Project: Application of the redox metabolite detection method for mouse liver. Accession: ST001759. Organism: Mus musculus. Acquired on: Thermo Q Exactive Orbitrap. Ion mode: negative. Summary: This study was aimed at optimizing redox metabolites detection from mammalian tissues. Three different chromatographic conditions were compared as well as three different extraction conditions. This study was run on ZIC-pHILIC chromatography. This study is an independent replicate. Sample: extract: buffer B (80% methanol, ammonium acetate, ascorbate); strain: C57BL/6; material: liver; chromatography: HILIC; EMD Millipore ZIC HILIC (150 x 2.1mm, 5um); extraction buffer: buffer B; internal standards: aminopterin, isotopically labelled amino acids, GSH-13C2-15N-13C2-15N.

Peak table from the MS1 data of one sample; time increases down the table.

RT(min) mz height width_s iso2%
9.86 752.066 2.9e4 8 -
9.86 234.158 2.7e4 16 -
9.86 111.045 2.5e4 15 -
9.86 343.092 2.5e4 10 -
9.86 504.078 2.3e4 8 -
9.86 185.965 1.9e4 9 -
9.86 458.107 1.9e4 9 -
9.88 174.089 7.9e4 15 -
9.88 526.086 7.5e4 8 -
9.88 376.055 5.0e4 11 -
9.88 278.052 4.6e4 6 -
9.88 278.529 4.5e4 3 -
9.88 241.145 3.4e4 8 -
9.88 351.070 2.3e4 11 -
9.88 404.939 2.2e4 20 -
9.88 197.003 1.9e4 6 -
9.88 141.019 1.9e4 6 -
9.88 112.999 1.8e4 20 -
9.90 548.068 5.4e4 10 -
9.90 272.955 5.2e4 13 -
9.90 472.063 3.3e4 8 -
9.90 570.052 2.0e4 10 -
9.91 345.025 1.4e5 10 -
9.91 212.963 1.4e5 19 -
9.91 226.964 1.2e5 16 -
9.91 367.065 8.6e4 11 -
9.91 232.981 8.0e4 9 -
9.91 559.000 6.6e4 12 -
9.91 358.019 5.9e4 8 -
9.91 210.987 5.2e4 16 -
9.91 245.063 3.0e4 11 -
9.91 261.002 3.0e4 6 -
9.91 331.126 2.9e4 14 -
9.91 731.015 2.7e4 11 -
9.91 75.045 2.6e4 21 -
9.91 315.030 2.1e4 8 -
9.91 580.981 2.0e4 9 -
9.91 272.054 1.9e4 6 -
9.92 270.932 2.7e4 12 -
9.93 131.083 7.9e4 17 -
